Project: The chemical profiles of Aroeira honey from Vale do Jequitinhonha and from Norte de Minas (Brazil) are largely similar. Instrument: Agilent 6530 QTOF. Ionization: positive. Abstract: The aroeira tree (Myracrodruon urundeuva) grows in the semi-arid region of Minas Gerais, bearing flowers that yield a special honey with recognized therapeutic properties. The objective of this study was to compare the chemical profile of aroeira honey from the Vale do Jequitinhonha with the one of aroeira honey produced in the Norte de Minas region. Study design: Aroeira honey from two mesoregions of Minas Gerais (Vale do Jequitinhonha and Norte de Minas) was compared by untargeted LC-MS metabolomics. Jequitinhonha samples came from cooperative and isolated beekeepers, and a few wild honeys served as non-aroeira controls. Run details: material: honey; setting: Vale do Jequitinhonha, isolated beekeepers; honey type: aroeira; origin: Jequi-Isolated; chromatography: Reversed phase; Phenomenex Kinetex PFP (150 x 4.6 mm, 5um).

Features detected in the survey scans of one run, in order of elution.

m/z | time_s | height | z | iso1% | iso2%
334.161 | 692 | 1.1e3 | - | - | -
745.419 | 692 | 9.5e2 | - | - | -
136.075 | 692 | 2.1e3 | - | - | -
339.229 | 692 | 1.3e3 | - | - | -
142.948 | 692 | 1.2e3 | - | - | -
243.117 | 692 | 1.1e3 | - | - | -
194.073 | 692 | 1.1e3 | - | - | -
339.134 | 692 | 1.0e3 | - | - | -
268.132 | 693 | 2.7e3 | - | - | -
282.112 | 693 | 2.6e3 | - | - | -
252.108 | 693 | 1.9e3 | - | - | -
389.111 | 693 | 1.7e3 | - | - | -
361.151 | 693 | 1.3e3 | - | - | -
336.115 | 693 | 1.3e3 | - | - | -
477.164 | 693 | 1.3e3 | - | - | -
441.178 | 693 | 1.1e3 | - | - | -
393.180 | 693 | 1.1e3 | - | - | -
391.193 | 693 | 1.0e3 | - | - | -
295.113 | 693 | 1.0e3 | - | - | -
279.119 | 693 | 9.9e2 | - | - | -
181.052 | 693 | 9.7e2 | - | - | -
185.117 | 693 | 3.3e3 | - | - | -
171.102 | 693 | 2.4e3 | - | - | -
153.021 | 693 | 2.2e3 | - | - | -
171.149 | 693 | 2.2e3 | - | - | -
280.132 | 693 | 2.1e3 | - | - | -
321.126 | 693 | 1.4e3 | - | - | -
422.170 | 693 | 1.2e3 | - | - | -
132.080 | 693 | 1.1e3 | - | - | -
269.132 | 693 | 1.0e3 | - | - | -
625.251 | 694 | 3.6e3 | 1 | 41 | -
603.269 | 694 | 3.4e3 | 1 | 38 | -
387.190 | 694 | 2.2e3 | - | - | -
513.141 | 694 | 2.2e3 | - | - | -
459.131 | 694 | 2.0e3 | - | - | -
153.091 | 694 | 2.0e3 | - | - | -
419.157 | 694 | 1.6e3 | - | - | -
453.116 | 694 | 1.6e3 | - | - | -
352.099 | 694 | 1.4e3 | - | - | -
441.298 | 694 | 1.3e3 | - | - | -
